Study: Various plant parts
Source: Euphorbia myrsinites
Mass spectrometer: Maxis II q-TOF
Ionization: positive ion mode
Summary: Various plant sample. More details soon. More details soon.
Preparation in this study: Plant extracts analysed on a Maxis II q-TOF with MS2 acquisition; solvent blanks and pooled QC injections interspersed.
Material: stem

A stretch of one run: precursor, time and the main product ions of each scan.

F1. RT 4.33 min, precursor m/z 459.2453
# Ion m/z | rel_int
153.0927 | 24
181.0898 | 35
225.1285 | 100
243.1417 | 30
251.1353 | 30
265.1602 | 57
283.1719 | 80
293.1536 | 54
311.1667 | 57
459.2429 | 59

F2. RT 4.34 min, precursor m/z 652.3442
# Ion m/z | rel_int
175.1140 | 100
176.1168 | 13
231.1399 | 25
245.1559 | 16
265.1611 | 13
293.1559 | 32
311.1660 | 22
367.1928 | 10
455.2447 | 15
515.2650 | 30

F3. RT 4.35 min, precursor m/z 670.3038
# Ion m/z | rel_int
124.0403 | 17
233.1331 | 9
263.1458 | 10
321.1464 | 8
351.1552 | 9
549.2512 | 10
609.2676 | 100
610.2706 | 36
611.2830 | 10
668.3058 | 14

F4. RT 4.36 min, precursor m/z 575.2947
# Ion m/z | rel_int
223.1502 | 17
235.1508 | 22
251.1446 | 24
263.1453 | 67
265.1609 | 49
283.1718 | 17
293.1550 | 100
294.1577 | 20
311.1657 | 39
353.1760 | 20

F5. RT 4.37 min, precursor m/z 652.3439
# Ion m/z | rel_int
175.1141 | 100
176.1173 | 14
231.1407 | 28
245.1564 | 16
265.1613 | 15
293.1555 | 31
311.1656 | 24
381.2075 | 12
455.2451 | 17
515.2657 | 31

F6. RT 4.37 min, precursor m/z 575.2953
# Ion m/z | rel_int
235.1501 | 23
251.1457 | 23
263.1450 | 57
265.1610 | 51
281.1553 | 16
283.1703 | 18
293.1559 | 100
294.1592 | 19
311.1664 | 31
353.1757 | 20

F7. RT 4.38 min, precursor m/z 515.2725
# Ion m/z | rel_int
173.0973 | 37
251.1447 | 29
263.1451 | 55
265.1614 | 75
283.1717 | 62
293.1550 | 100
294.1573 | 29
295.1693 | 26
311.1655 | 61
381.2060 | 32

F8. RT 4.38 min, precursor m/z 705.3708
# Ion m/z | rel_int
106.0276 | 34
124.0402 | 100
173.0969 | 79
235.1500 | 32
247.1510 | 48
265.1610 | 75
277.1588 | 80
295.1720 | 54
400.1941 | 33
418.2027 | 38

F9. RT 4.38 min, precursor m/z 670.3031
# Ion m/z | rel_int
124.0415 | 16
261.1312 | 10
277.1606 | 9
291.1417 | 9
351.1593 | 15
433.1655 | 14
549.2525 | 11
609.2687 | 100
610.2698 | 32
668.3080 | 17

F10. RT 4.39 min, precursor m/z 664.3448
# Ion m/z | rel_int
261.1298 | 31
263.1451 | 22
291.1401 | 35
309.1504 | 21
321.1506 | 29
323.1659 | 18
351.1615 | 100
352.1639 | 23
369.1716 | 16
439.2137 | 47

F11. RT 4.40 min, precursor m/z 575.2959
# Ion m/z | rel_int
223.1507 | 16
235.1506 | 22
251.1455 | 24
263.1460 | 53
265.1612 | 49
283.1714 | 18
293.1563 | 100
294.1593 | 22
311.1661 | 32
353.1766 | 21

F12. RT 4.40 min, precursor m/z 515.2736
# Ion m/z | rel_int
173.0981 | 28
223.1502 | 21
251.1449 | 28
263.1451 | 46
265.1608 | 69
283.1711 | 52
293.1559 | 100
294.1595 | 23
311.1656 | 56
381.2072 | 32

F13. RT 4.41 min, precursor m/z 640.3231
# Ion m/z | rel_int
124.0407 | 75
133.1020 | 27
195.1195 | 35
237.1659 | 37
253.1602 | 28
265.1610 | 28
267.1764 | 52
295.1718 | 100
296.1742 | 23
418.2033 | 49

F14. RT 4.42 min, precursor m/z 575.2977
# Ion m/z | rel_int
235.1506 | 19
251.1455 | 21
263.1458 | 44
265.1613 | 40
283.1718 | 17
293.1568 | 100
294.1594 | 20
311.1667 | 28
353.1766 | 20
381.2079 | 15

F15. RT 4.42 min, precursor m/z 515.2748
# Ion m/z | rel_int
173.0979 | 33
223.1497 | 23
251.1451 | 28
263.1450 | 46
265.1609 | 68
283.1716 | 54
293.1563 | 100
294.1593 | 23
311.1666 | 52
381.2079 | 34

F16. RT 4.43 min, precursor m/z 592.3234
# Ion m/z | rel_int
235.1505 | 15
251.1458 | 18
263.1459 | 37
265.1615 | 36
283.1717 | 15
293.1572 | 100
294.1593 | 18
311.1669 | 27
353.1770 | 22
381.2079 | 18

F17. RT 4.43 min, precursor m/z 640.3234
# Ion m/z | rel_int
124.0406 | 71
133.1023 | 27
195.1190 | 33
237.1660 | 40
253.1609 | 28
265.1606 | 28
267.1765 | 54
295.1719 | 100
296.1746 | 24
418.2030 | 51

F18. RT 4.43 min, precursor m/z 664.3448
# Ion m/z | rel_int
261.1299 | 36
263.1454 | 24
291.1401 | 38
309.1505 | 25
321.1507 | 32
323.1656 | 19
351.1617 | 100
352.1646 | 26
369.1706 | 18
439.2132 | 47

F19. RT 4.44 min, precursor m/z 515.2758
# Ion m/z | rel_int
173.0981 | 29
223.1507 | 20
251.1451 | 25
263.1456 | 44
265.1612 | 64
283.1718 | 50
293.1562 | 100
294.1587 | 22
311.1668 | 51
381.2082 | 35

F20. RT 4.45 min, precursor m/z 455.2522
# Ion m/z | rel_int
247.1501 | 21
251.1454 | 24
263.1452 | 69
264.1486 | 15
265.1602 | 33
275.1440 | 19
293.1559 | 100
294.1584 | 23
311.1666 | 16
381.2072 | 28

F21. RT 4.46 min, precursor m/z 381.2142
# Ion m/z | rel_int
221.1329 | 9
223.1499 | 7
235.1503 | 29
248.1221 | 10
251.1443 | 18
263.1450 | 100
264.1479 | 20
265.1587 | 20
293.1555 | 71
294.1587 | 14

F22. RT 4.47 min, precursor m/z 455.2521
# Ion m/z | rel_int
247.1502 | 21
251.1436 | 21
263.1455 | 74
265.1601 | 34
275.1445 | 20
281.1548 | 17
293.1555 | 100
294.1601 | 23
311.1653 | 18
381.2068 | 30

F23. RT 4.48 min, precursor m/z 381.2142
# Ion m/z | rel_int
221.1347 | 11
223.1504 | 9
235.1499 | 34
248.1212 | 12
251.1452 | 19
263.1451 | 100
264.1488 | 21
265.1600 | 25
293.1559 | 81
294.1590 | 13

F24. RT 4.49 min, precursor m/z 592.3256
# Ion m/z | rel_int
251.1456 | 15
263.1463 | 33
265.1617 | 32
293.1581 | 100
294.1598 | 17
311.1668 | 26
353.1772 | 23
367.1927 | 15
381.2087 | 20
515.2667 | 16

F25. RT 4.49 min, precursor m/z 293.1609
# Ion m/z | rel_int
219.1189 | 100
220.1237 | 22
221.1352 | 16
247.1502 | 23
248.1207 | 22
249.1292 | 20
251.1447 | 41
263.1435 | 61
265.1590 | 34
275.1423 | 30

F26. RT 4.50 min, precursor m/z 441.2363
# Ion m/z | rel_int
173.0982 | 37
223.1489 | 18
251.1447 | 21
263.1454 | 59
265.1603 | 45
281.1555 | 24
293.1552 | 100
294.1592 | 28
311.1656 | 19
353.1767 | 30

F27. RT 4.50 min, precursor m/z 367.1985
# Ion m/z | rel_int
131.0861 | 16
223.1501 | 13
235.1514 | 23
251.1451 | 30
263.1443 | 60
264.1474 | 12
265.1590 | 44
293.1544 | 100
294.1583 | 26
311.1657 | 20

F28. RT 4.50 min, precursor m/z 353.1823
# Ion m/z | rel_int
221.1343 | 22
235.1498 | 47
251.1447 | 40
263.1455 | 90
264.1502 | 16
265.1604 | 45
293.1549 | 100
294.1604 | 19
311.1645 | 15
353.1776 | 29

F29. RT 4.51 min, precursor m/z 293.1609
# Ion m/z | rel_int
219.1182 | 100
220.1227 | 27
233.1350 | 20
247.1484 | 26
248.1216 | 25
250.1361 | 20
251.1444 | 50
263.1443 | 68
265.1608 | 36
275.1452 | 36

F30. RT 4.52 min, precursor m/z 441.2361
# Ion m/z | rel_int
173.0969 | 39
223.1504 | 15
251.1454 | 21
263.1444 | 54
265.1597 | 38
281.1555 | 21
293.1555 | 100
294.1580 | 21
311.1658 | 20
353.1764 | 29

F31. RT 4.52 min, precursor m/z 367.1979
# Ion m/z | rel_int
131.0867 | 12
221.1344 | 13
235.1478 | 23
251.1439 | 30
263.1444 | 59
264.1476 | 14
265.1606 | 50
293.1549 | 100
294.1577 | 25
311.1638 | 19

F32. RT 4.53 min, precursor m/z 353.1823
# Ion m/z | rel_int
221.1347 | 19
235.1505 | 62
251.1472 | 49
263.1448 | 85
264.1470 | 22
265.1595 | 52
293.1544 | 100
294.1593 | 22
311.1673 | 19
353.1772 | 33

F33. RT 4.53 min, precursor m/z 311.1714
# Ion m/z | rel_int
131.0876 | 65
145.0650 | 62
197.1321 | 31
225.1304 | 40
239.1447 | 40
247.1492 | 32
251.1450 | 34
281.1555 | 100
293.1541 | 37
295.1711 | 44

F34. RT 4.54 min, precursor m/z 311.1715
# Ion m/z | rel_int
131.0857 | 22
145.0673 | 60
159.0822 | 25
225.1292 | 21
251.1437 | 32
253.1608 | 31
265.1618 | 28
281.1566 | 100
293.1542 | 30
295.1683 | 23

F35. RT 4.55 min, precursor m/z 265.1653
# Ion m/z | rel_int
157.1011 | 25
181.1002 | 27
195.1174 | 25
207.1173 | 22
221.1350 | 76
222.1416 | 45
223.1494 | 100
232.1251 | 25
237.1633 | 30
247.1499 | 54

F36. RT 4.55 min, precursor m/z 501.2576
# Ion m/z | rel_int
221.1332 | 17
235.1481 | 20
251.1429 | 20
263.1439 | 67
265.1619 | 34
281.1552 | 15
293.1561 | 100
294.1570 | 15
311.1653 | 32
381.2090 | 15

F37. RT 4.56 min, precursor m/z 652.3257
# Ion m/z | rel_int
124.0407 | 44
235.1505 | 27
251.1451 | 18
263.1456 | 52
265.1609 | 39
293.1565 | 100
294.1591 | 20
311.1666 | 25
381.2079 | 26
416.1873 | 24

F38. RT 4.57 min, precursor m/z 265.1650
# Ion m/z | rel_int
131.0844 | 22
157.0987 | 17
207.1199 | 33
208.1298 | 13
221.1340 | 20
222.1424 | 48
223.1490 | 100
224.1497 | 15
237.1665 | 21
247.1485 | 56

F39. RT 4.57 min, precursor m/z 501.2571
# Ion m/z | rel_int
221.1338 | 25
235.1520 | 24
251.1432 | 25
263.1454 | 68
265.1602 | 54
293.1554 | 100
294.1563 | 20
311.1655 | 39
353.1808 | 18
381.2061 | 20

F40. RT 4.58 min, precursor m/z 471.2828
# Ion m/z | rel_int
123.0800 | 20
193.0915 | 8
207.1190 | 10
225.1284 | 10
249.1678 | 11
251.1445 | 15
267.1758 | 23
295.1688 | 48
313.1805 | 100
314.1865 | 23

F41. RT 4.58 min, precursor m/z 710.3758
# Ion m/z | rel_int
124.0396 | 22
134.0715 | 30
135.0567 | 100
173.0941 | 16
235.1482 | 22
235.1532 | 28
263.1431 | 24
265.1619 | 32
293.1609 | 37
652.3177 | 39

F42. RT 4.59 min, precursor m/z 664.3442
# Ion m/z | rel_int
88.0756 | 67
261.1294 | 26
263.1436 | 21
291.1393 | 36
309.1496 | 20
321.1490 | 28
351.1599 | 100
352.1613 | 23
369.1716 | 17
439.2115 | 47

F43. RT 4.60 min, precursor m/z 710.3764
# Ion m/z | rel_int
124.0406 | 13
135.0557 | 100
136.0573 | 16
137.0674 | 9
263.1420 | 19
265.1657 | 24
293.1550 | 23
381.2050 | 12
566.2974 | 13
652.3077 | 29

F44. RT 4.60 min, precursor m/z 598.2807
# Ion m/z | rel_int
263.1446 | 19
264.1448 | 11
265.1567 | 16
293.1534 | 23
294.1597 | 13
295.1636 | 13
311.1651 | 11
477.2204 | 11
537.2460 | 100
538.2469 | 39

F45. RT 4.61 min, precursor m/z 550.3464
# Ion m/z | rel_int
211.1140 | 14
241.1247 | 15
251.1797 | 33
269.1918 | 46
279.1762 | 94
280.1790 | 24
297.1869 | 100
298.1877 | 22
445.2575 | 76
446.2578 | 27

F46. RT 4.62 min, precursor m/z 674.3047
# Ion m/z | rel_int
102.0908 | 55
146.0238 | 48
235.1515 | 22
263.1456 | 56
265.1616 | 28
293.1578 | 34
295.1703 | 30
551.2621 | 24
614.2701 | 100
615.2743 | 37

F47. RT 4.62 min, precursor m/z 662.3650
# Ion m/z | rel_int
88.0755 | 100
261.1267 | 9
263.1452 | 6
281.1511 | 4
291.1364 | 9
295.1723 | 6
321.1505 | 7
323.1656 | 5
351.1592 | 21
439.2112 | 9

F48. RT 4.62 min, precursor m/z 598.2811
# Ion m/z | rel_int
235.1485 | 10
263.1438 | 22
264.1485 | 9
265.1558 | 15
293.1528 | 25
294.1585 | 17
295.1622 | 14
477.2257 | 12
537.2469 | 100
538.2466 | 31

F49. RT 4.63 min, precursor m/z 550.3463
# Ion m/z | rel_int
211.1128 | 12
241.1244 | 13
251.1820 | 29
269.1919 | 35
279.1761 | 91
280.1786 | 20
297.1865 | 100
298.1886 | 24
445.2589 | 80
446.2642 | 29

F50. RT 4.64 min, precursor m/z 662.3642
# Ion m/z | rel_int
88.0755 | 100
89.0783 | 4
124.0392 | 4
291.1378 | 7
293.1523 | 4
295.1681 | 6
321.1495 | 5
351.1587 | 14
439.2090 | 8
588.2555 | 5

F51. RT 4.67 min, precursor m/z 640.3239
# Ion m/z | rel_int
124.0401 | 64
133.1022 | 28
195.1187 | 33
237.1658 | 41
253.1602 | 29
265.1603 | 27
267.1762 | 52
295.1712 | 100
296.1740 | 24
418.2017 | 51

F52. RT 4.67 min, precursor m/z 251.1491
# Ion m/z | rel_int
130.1194 | 13
182.1105 | 22
209.0979 | 33
210.1419 | 14
221.1334 | 25
223.1482 | 100
224.1510 | 17
233.1304 | 42
235.1090 | 13
236.1251 | 17

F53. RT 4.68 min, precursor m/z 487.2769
# Ion m/z | rel_int
157.1013 | 10
223.1498 | 10
235.1484 | 36
253.1606 | 16
265.1604 | 44
283.1710 | 15
295.1698 | 10
313.1805 | 100
314.1819 | 21
471.2747 | 11

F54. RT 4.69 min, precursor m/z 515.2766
# Ion m/z | rel_int
173.0978 | 31
223.1494 | 21
251.1445 | 29
263.1449 | 47
265.1606 | 67
283.1711 | 52
293.1559 | 100
294.1584 | 22
311.1654 | 55
381.2071 | 34

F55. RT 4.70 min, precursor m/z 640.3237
# Ion m/z | rel_int
124.0402 | 70
133.1021 | 26
195.1188 | 33
237.1657 | 39
253.1598 | 27
265.1600 | 27
267.1758 | 53
295.1706 | 100
296.1734 | 23
418.2012 | 50

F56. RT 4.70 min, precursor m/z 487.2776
# Ion m/z | rel_int
157.1020 | 5
223.1475 | 6
235.1496 | 38
237.1644 | 6
253.1615 | 8
265.1591 | 27
266.1631 | 7
283.1701 | 10
313.1794 | 100
314.1869 | 17

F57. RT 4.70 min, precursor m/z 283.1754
# Ion m/z | rel_int
81.0717 | 89
145.0975 | 49
173.0957 | 80
195.1210 | 90
220.1245 | 54
225.1192 | 53
241.1576 | 100
248.1476 | 55
253.1610 | 52
265.1523 | 89

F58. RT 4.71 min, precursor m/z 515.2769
# Ion m/z | rel_int
173.0979 | 26
223.1505 | 18
251.1450 | 24
263.1454 | 42
265.1605 | 62
283.1712 | 49
293.1561 | 100
294.1588 | 22
311.1665 | 51
381.2080 | 34

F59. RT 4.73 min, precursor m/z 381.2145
# Ion m/z | rel_int
221.1336 | 11
223.1497 | 9
235.1490 | 31
248.1201 | 12
251.1444 | 21
263.1445 | 100
264.1466 | 18
265.1597 | 21
293.1553 | 71
294.1588 | 16

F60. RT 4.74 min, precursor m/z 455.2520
# Ion m/z | rel_int
247.1487 | 21
251.1445 | 23
263.1445 | 78
265.1598 | 34
275.1442 | 19
281.1543 | 18
293.1552 | 100
294.1579 | 26
311.1644 | 18
381.2065 | 27

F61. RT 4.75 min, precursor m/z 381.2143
# Ion m/z | rel_int
221.1340 | 11
223.1496 | 8
235.1495 | 31
248.1211 | 12
251.1442 | 22
263.1443 | 100
264.1476 | 20
265.1591 | 21
293.1551 | 82
294.1570 | 16

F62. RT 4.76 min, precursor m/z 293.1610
# Ion m/z | rel_int
219.1191 | 100
220.1238 | 30
221.1312 | 18
223.1500 | 21
247.1493 | 26
248.1196 | 28
251.1447 | 45
263.1443 | 65
265.1587 | 39
275.1444 | 32

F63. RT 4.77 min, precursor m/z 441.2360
# Ion m/z | rel_int
173.0975 | 30
223.1486 | 13
251.1434 | 24
263.1434 | 54
265.1595 | 41
281.1548 | 18
293.1545 | 100
294.1570 | 19
311.1639 | 21
353.1736 | 25

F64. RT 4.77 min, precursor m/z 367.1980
# Ion m/z | rel_int
131.0875 | 16
221.1333 | 14
235.1481 | 32
251.1442 | 36
263.1430 | 85
264.1465 | 16
265.1592 | 46
293.1538 | 100
294.1576 | 21
311.1646 | 17

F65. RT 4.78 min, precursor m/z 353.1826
# Ion m/z | rel_int
221.1332 | 23
223.1472 | 20
235.1480 | 39
236.1526 | 17
251.1450 | 44
263.1444 | 83
264.1470 | 16
265.1586 | 47
293.1555 | 100
294.1570 | 26

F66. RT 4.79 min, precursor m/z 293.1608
# Ion m/z | rel_int
219.1184 | 100
220.1242 | 46
233.1354 | 28
237.1268 | 26
247.1492 | 31
248.1208 | 27
251.1446 | 70
263.1439 | 91
265.1592 | 51
275.1443 | 42

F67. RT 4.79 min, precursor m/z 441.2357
# Ion m/z | rel_int
173.0973 | 21
223.1496 | 18
251.1443 | 24
263.1447 | 50
265.1595 | 38
275.1442 | 16
293.1547 | 100
294.1584 | 22
311.1654 | 21
353.1737 | 24

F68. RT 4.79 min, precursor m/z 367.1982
# Ion m/z | rel_int
221.1340 | 16
223.1464 | 11
235.1497 | 36
251.1438 | 30
263.1433 | 96
264.1479 | 22
265.1595 | 30
275.1447 | 12
293.1547 | 100
294.1581 | 17

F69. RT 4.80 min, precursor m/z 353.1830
# Ion m/z | rel_int
223.1495 | 16
235.1496 | 55
248.1205 | 15
251.1442 | 51
263.1442 | 89
264.1477 | 19
265.1617 | 58
293.1550 | 100
294.1565 | 22
311.1663 | 17

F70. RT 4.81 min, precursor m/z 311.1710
# Ion m/z | rel_int
107.0498 | 42
131.0878 | 9
149.0600 | 45
181.0871 | 100
182.0892 | 14
219.1166 | 9
237.1537 | 11
253.1580 | 10
281.1531 | 35
293.1607 | 15

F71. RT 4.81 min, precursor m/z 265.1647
# Ion m/z | rel_int
182.1199 | 32
195.1175 | 35
208.1260 | 34
221.1322 | 98
222.1385 | 55
223.1101 | 35
223.1461 | 100
236.1487 | 29
237.1654 | 54
247.1511 | 38

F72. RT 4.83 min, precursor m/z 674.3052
# Ion m/z | rel_int
124.0399 | 17
146.0220 | 42
263.1447 | 39
265.1586 | 19
293.1546 | 41
295.1717 | 15
491.2366 | 17
551.2567 | 18
614.2736 | 100
615.2745 | 37

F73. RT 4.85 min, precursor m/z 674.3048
# Ion m/z | rel_int
102.0915 | 16
146.0229 | 51
235.1477 | 15
263.1415 | 38
265.1583 | 16
293.1539 | 41
491.2397 | 17
551.2618 | 18
614.2714 | 100
615.2745 | 39

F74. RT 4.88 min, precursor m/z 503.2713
# Ion m/z | rel_int
133.1017 | 19
237.1643 | 23
245.1548 | 100
265.1593 | 19
267.1733 | 33
295.1698 | 92
296.1720 | 18
313.1805 | 20
487.2715 | 16
503.2647 | 28

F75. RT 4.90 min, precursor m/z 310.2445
# Ion m/z | rel_int
107.0492 | 24
149.0607 | 37
150.0625 | 3
181.0868 | 100
182.0906 | 13
237.1497 | 20
238.1535 | 4
281.1556 | 2

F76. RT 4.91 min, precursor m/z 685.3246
# Ion m/z | rel_int
106.0284 | 17
124.0390 | 33
235.1492 | 29
247.1487 | 100
248.1525 | 18
265.1598 | 45
277.1598 | 68
278.1653 | 21
295.1701 | 20
335.2004 | 22

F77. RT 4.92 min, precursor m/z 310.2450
# Ion m/z | rel_int
107.0490 | 28
108.0537 | 3
149.0607 | 45
150.0631 | 3
181.0873 | 100
182.0912 | 14
237.1504 | 22
238.1548 | 4

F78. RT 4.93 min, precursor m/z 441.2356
# Ion m/z | rel_int
133.1017 | 38
173.0971 | 24
253.1620 | 36
263.1432 | 41
265.1584 | 65
267.1758 | 57
277.1605 | 26
293.1544 | 79
295.1702 | 100
311.1622 | 27

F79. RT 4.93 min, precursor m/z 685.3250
# Ion m/z | rel_int
124.0398 | 57
235.1496 | 29
247.1488 | 100
248.1526 | 22
265.1589 | 62
266.1644 | 21
277.1602 | 71
278.1623 | 21
295.1703 | 30
458.2316 | 22

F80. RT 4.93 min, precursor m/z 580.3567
# Ion m/z | rel_int
133.1002 | 23
225.1270 | 25
253.1572 | 31
267.1737 | 82
268.1780 | 29
285.1881 | 22
295.1682 | 100
296.1730 | 57
313.1833 | 51
314.1838 | 23

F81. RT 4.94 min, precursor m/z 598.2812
# Ion m/z | rel_int
237.1671 | 9
251.1807 | 8
263.1445 | 23
265.1587 | 15
293.1537 | 18
295.1684 | 17
477.2183 | 9
525.2413 | 10
537.2429 | 100
538.2477 | 38

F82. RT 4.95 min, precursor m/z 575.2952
# Ion m/z | rel_int
235.1494 | 20
251.1447 | 24
253.1592 | 18
263.1442 | 48
265.1598 | 52
293.1543 | 100
294.1573 | 19
295.1683 | 41
311.1647 | 35
353.1743 | 23

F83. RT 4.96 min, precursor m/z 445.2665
# Ion m/z | rel_int
133.1007 | 9
189.1292 | 8
251.1787 | 20
267.1768 | 8
269.1906 | 100
270.1951 | 21
279.1732 | 11
295.1706 | 20
297.1838 | 22
357.2409 | 15

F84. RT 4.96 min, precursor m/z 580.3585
# Ion m/z | rel_int
133.1021 | 19
173.0966 | 19
253.1583 | 29
265.1587 | 20
267.1739 | 64
268.1775 | 25
295.1696 | 100
296.1733 | 45
297.1790 | 24
313.1773 | 46

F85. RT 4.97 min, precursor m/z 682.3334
# Ion m/z | rel_int
124.0385 | 35
235.1472 | 34
247.1476 | 57
249.1658 | 35
265.1595 | 57
277.1590 | 100
278.1637 | 20
295.1682 | 68
307.1685 | 55
337.1791 | 23

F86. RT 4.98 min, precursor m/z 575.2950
# Ion m/z | rel_int
235.1499 | 20
251.1440 | 22
253.1593 | 24
263.1437 | 50
265.1598 | 55
267.1748 | 25
293.1548 | 100
295.1692 | 59
311.1642 | 27
353.1761 | 20

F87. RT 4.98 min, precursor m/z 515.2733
# Ion m/z | rel_int
251.1802 | 51
263.1432 | 54
265.1589 | 78
279.1748 | 100
283.1708 | 58
293.1542 | 94
295.1689 | 99
297.1852 | 89
311.1645 | 65
313.1799 | 82

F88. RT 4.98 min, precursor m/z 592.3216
# Ion m/z | rel_int
235.1494 | 20
263.1439 | 38
265.1601 | 44
293.1545 | 100
294.1580 | 19
295.1682 | 27
311.1631 | 29
313.1790 | 62
353.1739 | 25
367.1880 | 18

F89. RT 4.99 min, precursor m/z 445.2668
# Ion m/z | rel_int
135.1163 | 7
189.1286 | 7
251.1803 | 24
267.1768 | 6
269.1911 | 100
270.1938 | 22
279.1753 | 11
295.1680 | 13
297.1853 | 28
357.2434 | 13

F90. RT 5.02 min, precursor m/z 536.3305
# Ion m/z | rel_int
161.1332 | 32
209.1338 | 35
227.1454 | 18
251.1803 | 36
269.1910 | 54
279.1759 | 37
297.1859 | 100
298.1891 | 29
315.1956 | 36
519.2933 | 18

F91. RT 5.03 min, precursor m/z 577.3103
# Ion m/z | rel_int
133.1025 | 22
237.1655 | 21
253.1603 | 41
265.1595 | 28
267.1748 | 46
277.1589 | 18
293.1545 | 27
295.1703 | 100
296.1730 | 22
313.1797 | 27

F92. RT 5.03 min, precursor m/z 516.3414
# Ion m/z | rel_int
151.1120 | 24
251.1805 | 23
265.1612 | 24
267.1763 | 43
279.1741 | 42
295.1693 | 100
296.1731 | 21
297.1861 | 28
313.1797 | 72
314.1834 | 18

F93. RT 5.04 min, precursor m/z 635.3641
# Ion m/z | rel_int
88.0754 | 55
245.1539 | 73
253.1216 | 89
263.1441 | 82
267.1793 | 57
293.1595 | 94
295.1699 | 100
311.1672 | 81
313.1786 | 88
543.2939 | 53

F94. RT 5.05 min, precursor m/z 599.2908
# Ion m/z | rel_int
237.1638 | 22
253.1610 | 21
265.1582 | 31
267.1731 | 39
295.1711 | 100
313.1786 | 22
525.2466 | 32
537.2415 | 43
539.2596 | 27
597.2655 | 41

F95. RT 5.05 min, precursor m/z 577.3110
# Ion m/z | rel_int
133.1024 | 18
237.1646 | 26
253.1602 | 34
265.1590 | 21
267.1751 | 46
293.1530 | 15
295.1702 | 100
296.1738 | 19
313.1807 | 24
355.1906 | 21

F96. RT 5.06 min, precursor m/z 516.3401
# Ion m/z | rel_int
151.1129 | 25
251.1811 | 23
265.1601 | 21
267.1766 | 44
269.1909 | 21
279.1756 | 37
295.1706 | 100
296.1720 | 25
297.1864 | 39
313.1799 | 85

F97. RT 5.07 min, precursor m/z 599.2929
# Ion m/z | rel_int
133.1006 | 26
237.1639 | 35
265.1613 | 27
267.1750 | 47
295.1704 | 100
503.2679 | 26
525.2483 | 28
537.2436 | 21
539.2619 | 23
597.2653 | 38

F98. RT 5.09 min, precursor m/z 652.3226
# Ion m/z | rel_int
124.0399 | 70
173.0975 | 51
235.1485 | 37
247.1514 | 43
263.1429 | 45
265.1599 | 83
277.1614 | 50
293.1558 | 100
295.1685 | 38
381.2068 | 35

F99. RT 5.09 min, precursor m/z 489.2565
# Ion m/z | rel_int
133.1025 | 20
237.1653 | 27
253.1608 | 19
265.1603 | 17
267.1762 | 46
277.1604 | 16
295.1697 | 100
296.1766 | 17
313.1814 | 15
355.1944 | 16

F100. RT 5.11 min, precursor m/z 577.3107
# Ion m/z | rel_int
133.1024 | 20
237.1660 | 24
253.1598 | 33
265.1612 | 18
267.1757 | 51
277.1594 | 17
295.1714 | 100
296.1732 | 20
313.1804 | 30
355.1910 | 20
